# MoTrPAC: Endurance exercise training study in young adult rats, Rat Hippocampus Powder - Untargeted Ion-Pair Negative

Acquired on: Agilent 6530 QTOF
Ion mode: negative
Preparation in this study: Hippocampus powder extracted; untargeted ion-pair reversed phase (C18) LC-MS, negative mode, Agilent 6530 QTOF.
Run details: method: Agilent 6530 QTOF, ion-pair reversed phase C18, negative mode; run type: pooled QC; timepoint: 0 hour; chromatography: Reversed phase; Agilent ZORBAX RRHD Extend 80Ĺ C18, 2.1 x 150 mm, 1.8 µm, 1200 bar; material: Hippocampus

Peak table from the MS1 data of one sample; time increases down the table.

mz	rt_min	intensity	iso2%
1076.061	14.14	1.5e3	-
1043.041	14.14	1.5e3	-
1128.061	14.14	1.5e3	-
1134.070	14.14	1.5e3	-
1041.042	14.14	1.5e3	-
1096.065	14.14	1.5e3	-
1004.044	14.14	1.4e3	-
961.041	14.14	1.4e3	-
1009.042	14.14	1.4e3	-
449.333	14.14	1.4e3	-
1162.071	14.14	1.4e3	-
1036.051	14.14	1.4e3	-
987.037	14.14	1.3e3	-
967.035	14.14	1.3e3	-
911.001	14.14	1.3e3	-
834.053	14.14	1.3e3	-
957.041	14.14	1.3e3	-
992.047	14.14	1.2e3	-
573.311	14.14	1.2e3	-
975.028	14.14	1.2e3	-
963.039	14.14	1.2e3	-
1016.063	14.14	1.1e3	-
950.055	14.14	1.1e3	-
870.055	14.14	1.1e3	-
586.326	14.14	1.1e3	-
942.053	14.14	9.6e2	-
876.041	14.14	9.0e2	-
399.324	14.14	8.8e2	-
921.036	14.14	8.6e2	-
936.056	14.14	8.5e2	-
901.020	14.14	8.3e2	-
484.276	14.15	3.2e3	-
1173.056	14.15	2.5e3	-
1163.059	14.15	2.4e3	-
1038.028	14.15	2.4e3	-
1155.052	14.15	2.4e3	-
1113.052	14.15	2.3e3	-
1091.045	14.15	2.3e3	80
1157.056	14.15	2.3e3	-
1171.058	14.15	2.2e3	-
